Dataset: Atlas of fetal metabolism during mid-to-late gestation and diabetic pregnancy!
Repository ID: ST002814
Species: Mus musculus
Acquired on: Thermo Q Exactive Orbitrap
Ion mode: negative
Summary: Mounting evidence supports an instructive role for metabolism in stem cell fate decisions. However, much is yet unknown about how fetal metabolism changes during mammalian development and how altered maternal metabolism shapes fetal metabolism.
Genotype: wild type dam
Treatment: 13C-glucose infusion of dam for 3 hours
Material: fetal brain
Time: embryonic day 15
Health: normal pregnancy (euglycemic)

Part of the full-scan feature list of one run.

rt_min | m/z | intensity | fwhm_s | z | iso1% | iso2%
16.54 | 707.7667 | 5.3e4 | 17 | - | - | -
16.54 | 897.7024 | 5.2e4 | 13 | - | - | -
16.54 | 609.7881 | 5.2e4 | 20 | - | - | -
16.54 | 877.7040 | 5.1e4 | 13 | - | - | -
16.54 | 122.9608 | 4.5e4 | 20 | - | - | -
16.54 | 643.7946 | 3.9e4 | 13 | - | - | -
16.54 | 652.7890 | 3.8e4 | 20 | - | - | -
16.54 | 666.2790 | 3.8e4 | 13 | - | - | -
16.54 | 813.7295 | 3.0e4 | 17 | - | - | -
16.54 | 739.2568 | 2.5e4 | 13 | - | - | -
16.54 | 114.9999 | 2.3e4 | 37 | - | - | -
16.54 | 144.9931 | 2.0e4 | 24 | - | - | -
16.54 | 396.8605 | 1.8e4 | 13 | - | - | -
16.60 | 100.9722 | 1.5e5 | 14 | - | - | -
16.60 | 746.7432 | 9.3e4 | 17 | - | - | -
16.60 | 693.7587 | 8.2e4 | 17 | 1 | 50 | -
16.60 | 662.7719 | 6.4e4 | 20 | - | - | -
16.60 | 100.9979 | 4.8e4 | 20 | - | - | -
16.60 | 187.9541 | 4.8e4 | 20 | - | - | -
16.60 | 799.7247 | 4.5e4 | 14 | - | - | -
16.60 | 188.9104 | 4.4e4 | 17 | - | - | -
16.60 | 852.7108 | 4.2e4 | 17 | - | - | -
16.60 | 178.9742 | 4.1e4 | 37 | - | - | -
16.60 | 683.4373 | 4.1e4 | 13 | - | - | -
16.60 | 356.9028 | 4.0e4 | 31 | - | - | -
16.60 | 613.2964 | 3.9e4 | 13 | - | - | -
16.60 | 100.9698 | 3.8e4 | 20 | - | - | -
16.60 | 704.7620 | 3.7e4 | 17 | - | - | -
16.60 | 81.9896 | 3.2e4 | 30 | - | - | -
16.60 | 166.9337 | 3.2e4 | 37 | - | - | -
16.60 | 140.9585 | 3.1e4 | 14 | - | - | -
16.60 | 84.9892 | 2.9e4 | 24 | - | - | -
16.60 | 440.8848 | 2.8e4 | 24 | - | - | -
16.60 | 144.9547 | 2.2e4 | 20 | - | - | -
16.66 | 840.6971 | 1.7e5 | 14 | - | - | -
16.66 | 96.9868 | 1.6e5 | 20 | - | - | -
16.66 | 620.7817 | 1.4e5 | 17 | - | - | -
16.66 | 100.9950 | 1.4e5 | 30 | - | - | -
16.66 | 100.9567 | 1.4e5 | 17 | - | - | -
16.66 | 200.9562 | 1.3e5 | 69 | - | - | -
16.66 | 673.7639 | 1.2e5 | 17 | - | - | -
16.66 | 734.7328 | 1.2e5 | 14 | - | - | -
16.66 | 134.9841 | 1.1e5 | 37 | - | - | -
16.66 | 946.6610 | 1.1e5 | 14 | - | - | -
16.66 | 726.7458 | 1.1e5 | 14 | - | - | -
16.66 | 100.9877 | 1.1e5 | 24 | - | - | -
16.66 | 100.9871 | 9.6e4 | 27 | - | - | -
16.66 | 587.7950 | 8.8e4 | 14 | - | - | -
16.66 | 461.8359 | 7.9e4 | 14 | - | - | -
16.66 | 779.7271 | 7.5e4 | 17 | - | - | -
16.66 | 268.9237 | 7.3e4 | 31 | - | - | -
16.66 | 640.7769 | 7.2e4 | 20 | - | - | -
16.66 | 124.0002 | 6.2e4 | 24 | - | - | -
16.66 | 160.9634 | 6.0e4 | 41 | - | - | -
16.66 | 295.9060 | 6.0e4 | 31 | - | - | -
16.66 | 237.9314 | 5.8e4 | 20 | - | - | -
16.66 | 246.9417 | 4.5e4 | 27 | - | - | -
16.66 | 832.7108 | 4.4e4 | 17 | - | - | -
16.66 | 147.9614 | 4.4e4 | 20 | - | - | -
16.66 | 768.7356 | 3.9e4 | 17 | - | - | -
16.66 | 924.6753 | 3.5e4 | 17 | - | - | -
16.66 | 99.0413 | 3.2e4 | 20 | - | - | -
16.66 | 143.0312 | 3.1e4 | 27 | - | - | -
16.66 | 100.9894 | 3.0e4 | 17 | - | - | -
16.66 | 164.9768 | 2.8e4 | 17 | - | - | -
16.66 | 296.9070 | 2.7e4 | 31 | - | - | -
16.71 | 522.8046 | 2.1e5 | 17 | - | - | -
16.71 | 363.8588 | 1.6e5 | 14 | - | - | -
16.71 | 100.0001 | 1.1e5 | 30 | - | - | -
16.71 | 562.7971 | 1.0e5 | 14 | - | - | -
16.71 | 122.9512 | 9.8e4 | 24 | - | - | -
16.71 | 182.9877 | 8.8e4 | 48 | - | - | -
16.71 | 500.8232 | 8.7e4 | 14 | - | - | -
16.71 | 123.0020 | 6.6e4 | 27 | - | - | -
16.71 | 394.8588 | 5.2e4 | 14 | - | - | -
16.71 | 670.7571 | 4.5e4 | 20 | - | - | -
16.71 | 165.9720 | 3.2e4 | 20 | - | - | -
16.71 | 189.0061 | 2.9e4 | 17 | - | - | -
16.71 | 302.8897 | 2.4e4 | 27 | - | - | -
16.71 | 246.9091 | 1.8e4 | 14 | - | - | -
16.77 | 472.8070 | 1.5e5 | 14 | - | - | -
16.77 | 538.7785 | 1.4e5 | 14 | - | - | -
16.77 | 246.9031 | 1.0e5 | 17 | - | - | -
16.77 | 100.9808 | 7.6e4 | 17 | - | - | -
16.77 | 82.9733 | 7.1e4 | 34 | - | - | -
16.77 | 328.8872 | 6.0e4 | 14 | - | - | -
16.77 | 312.8744 | 5.8e4 | 14 | - | - | -
16.77 | 372.8769 | 5.8e4 | 17 | - | - | -
16.77 | 253.9053 | 2.5e4 | 17 | - | - | -
16.83 | 222.9228 | 1.9e5 | 24 | - | - | -
16.83 | 178.9327 | 1.3e5 | 20 | - | - | -
16.83 | 187.9331 | 1.0e5 | 20 | - | - | -
16.83 | 388.8510 | 8.4e4 | 20 | - | - | -
16.83 | 328.8484 | 7.3e4 | 17 | - | - | -
16.83 | 116.9520 | 6.7e4 | 31 | - | - | -
16.83 | 266.9131 | 6.1e4 | 17 | - | - | -
16.83 | 410.8328 | 5.7e4 | 13 | - | - | -
16.83 | 368.8407 | 4.7e4 | 13 | - | - | -
16.83 | 488.8067 | 3.5e4 | 14 | - | - | -
16.83 | 100.9751 | 3.0e4 | 45 | - | - | -
16.83 | 180.9507 | 2.7e4 | 27 | - | - | -
16.88 | 262.8772 | 2.1e5 | 20 | - | - | -
16.88 | 161.9561 | 1.7e5 | 27 | - | - | -
16.88 | 244.9309 | 9.9e4 | 31 | - | - | -
16.88 | 548.7443 | 8.8e4 | 14 | - | - | -
16.88 | 426.8066 | 8.3e4 | 14 | - | - | -
16.88 | 466.7599 | 6.2e4 | 28 | - | - | -
16.88 | 182.9948 | 5.9e4 | 20 | - | - | -
16.88 | 306.8666 | 5.8e4 | 17 | - | - | -
16.88 | 216.9299 | 5.7e4 | 38 | - | - | -
16.88 | 269.8794 | 4.5e4 | 27 | - | - | -
16.88 | 384.8148 | 4.5e4 | 20 | - | - | -
16.88 | 103.0135 | 1.8e4 | 83 | - | - | -
16.94 | 404.8248 | 1.7e5 | 20 | - | - | -
16.94 | 442.7807 | 1.6e5 | 24 | - | - | -
16.94 | 344.8223 | 1.2e5 | 20 | - | - | -
16.94 | 564.7181 | 9.5e4 | 14 | - | - | -
16.94 | 482.7342 | 8.1e4 | 48 | - | - | -
16.94 | 158.9488 | 7.3e4 | 34 | - | - | -
16.94 | 602.6741 | 7.1e4 | 17 | - | - | -
16.94 | 160.9273 | 7.0e4 | 24 | - | - | -
16.94 | 400.7883 | 6.4e4 | 20 | - | - | -
16.94 | 542.7366 | 6.2e4 | 45 | - | - | -
16.94 | 138.9231 | 6.2e4 | 20 | - | - | -
16.94 | 360.8351 | 6.1e4 | 20 | - | - | -
16.94 | 504.7806 | 5.8e4 | 45 | - | - | -
16.94 | 444.7785 | 5.0e4 | 17 | - | - | -
16.94 | 520.7275 | 4.5e4 | 14 | - | - | -
16.94 | 702.6289 | 3.5e4 | 38 | - | - | -
16.94 | 406.8228 | 3.3e4 | 31 | - | - | -
16.94 | 220.8974 | 3.1e4 | 21 | - | - | -
16.94 | 604.7362 | 2.9e4 | 35 | - | - | -
16.94 | 156.9070 | 2.9e4 | 66 | - | - | -
16.94 | 604.6725 | 2.6e4 | 31 | - | - | -
17.00 | 285.8533 | 1.0e5 | 21 | - | - | -
17.00 | 72.9744 | 9.6e4 | 21 | - | - | -
17.00 | 194.9480 | 8.4e4 | 66 | - | - | -
17.00 | 161.0021 | 8.2e4 | 34 | - | - | -
17.00 | 376.8091 | 7.9e4 | 21 | - | - | -
17.00 | 72.9847 | 7.9e4 | 34 | - | - | -
17.00 | 460.7529 | 7.6e4 | 45 | - | - | -
17.00 | 203.9072 | 7.2e4 | 24 | - | - | -
17.00 | 284.8848 | 6.8e4 | 28 | - | - | -
17.00 | 642.6923 | 6.6e4 | 35 | - | - | -
17.00 | 618.6481 | 5.8e4 | 52 | - | - | -
17.00 | 680.6482 | 4.9e4 | 49 | - | - | -
17.00 | 582.6909 | 4.8e4 | 45 | - | - | -
17.00 | 154.9648 | 4.4e4 | 24 | - | - | -
17.00 | 266.0100 | 4.2e4 | 90 | - | - | -
17.00 | 224.8826 | 4.0e4 | 24 | - | - | -
17.00 | 384.8407 | 3.8e4 | 17 | - | - | -
17.00 | 116.9649 | 3.6e4 | 38 | - | - | -
17.00 | 536.7019 | 3.3e4 | 42 | - | - | -
17.00 | 500.7449 | 3.2e4 | 35 | - | - | -
17.00 | 818.5587 | 3.0e4 | 52 | - | - | -
17.00 | 619.6790 | 2.9e4 | 35 | - | - | -
17.00 | 742.6477 | 2.4e4 | 38 | - | - | -
17.00 | 644.6907 | 2.2e4 | 38 | - | - | -
17.05 | 414.7647 | 2.1e5 | 35 | - | - | -
17.05 | 177.9301 | 2.0e5 | 24 | - | - | -
17.05 | 496.7102 | 1.9e5 | 55 | - | - | -
17.05 | 238.8968 | 1.8e5 | 28 | - | - | -
17.05 | 536.7281 | 1.7e5 | 24 | - | - | -
17.05 | 242.8942 | 1.6e5 | 24 | - | - | -
17.05 | 141.9722 | 1.6e5 | 31 | - | - | -
17.05 | 376.7701 | 1.4e5 | 21 | - | - | -
17.05 | 115.9741 | 1.3e5 | 31 | - | - | -
17.05 | 256.8691 | 1.3e5 | 24 | - | - | -
17.05 | 520.7542 | 1.3e5 | 35 | - | - | -
17.05 | 422.7966 | 1.2e5 | 24 | - | - | -
17.05 | 382.8429 | 1.1e5 | 28 | - | - | -
17.05 | 240.8566 | 1.1e5 | 24 | - | - | -
17.05 | 172.9159 | 1.1e5 | 94 | - | - | -
17.05 | 400.8143 | 1.0e5 | 21 | - | - | -
17.05 | 558.7101 | 9.9e4 | 52 | 1 | 27 | 50
17.05 | 360.8610 | 9.7e4 | 24 | - | - | -
17.05 | 174.9229 | 9.5e4 | 21 | - | - | -
17.05 | 134.9687 | 9.3e4 | 34 | - | - | -
17.05 | 416.7626 | 9.3e4 | 24 | - | - | -
17.05 | 430.7384 | 9.1e4 | 24 | - | - | -
17.05 | 98.9472 | 8.7e4 | 17 | - | - | -
17.05 | 498.7083 | 8.3e4 | 55 | - | - | -
17.05 | 301.8272 | 7.9e4 | 21 | - | - | -
17.05 | 596.6663 | 7.6e4 | 55 | - | - | -
17.05 | 658.6662 | 7.5e4 | 42 | - | - | -
17.05 | 232.9042 | 7.5e4 | 31 | - | - | -
17.05 | 156.9382 | 7.3e4 | 90 | - | - | -
17.05 | 476.7261 | 6.9e4 | 24 | - | - | -
17.05 | 202.9168 | 6.7e4 | 31 | - | - | -
17.05 | 138.9577 | 5.8e4 | 27 | - | - | -
17.05 | 522.7522 | 5.5e4 | 28 | - | - | -
17.05 | 138.8963 | 5.3e4 | 24 | - | - | -
17.05 | 280.8492 | 5.2e4 | 17 | - | - | -
17.05 | 674.6395 | 5.0e4 | 17 | - | - | -
17.05 | 179.9094 | 5.0e4 | 24 | - | - | -
17.05 | 598.6644 | 4.9e4 | 49 | - | - | -
17.05 | 115.0152 | 4.5e4 | 34 | - | - | -
17.05 | 634.6215 | 4.4e4 | 45 | - | - | -
17.05 | 432.7364 | 4.4e4 | 21 | - | - | -
17.05 | 340.8124 | 4.4e4 | 17 | - | - | -
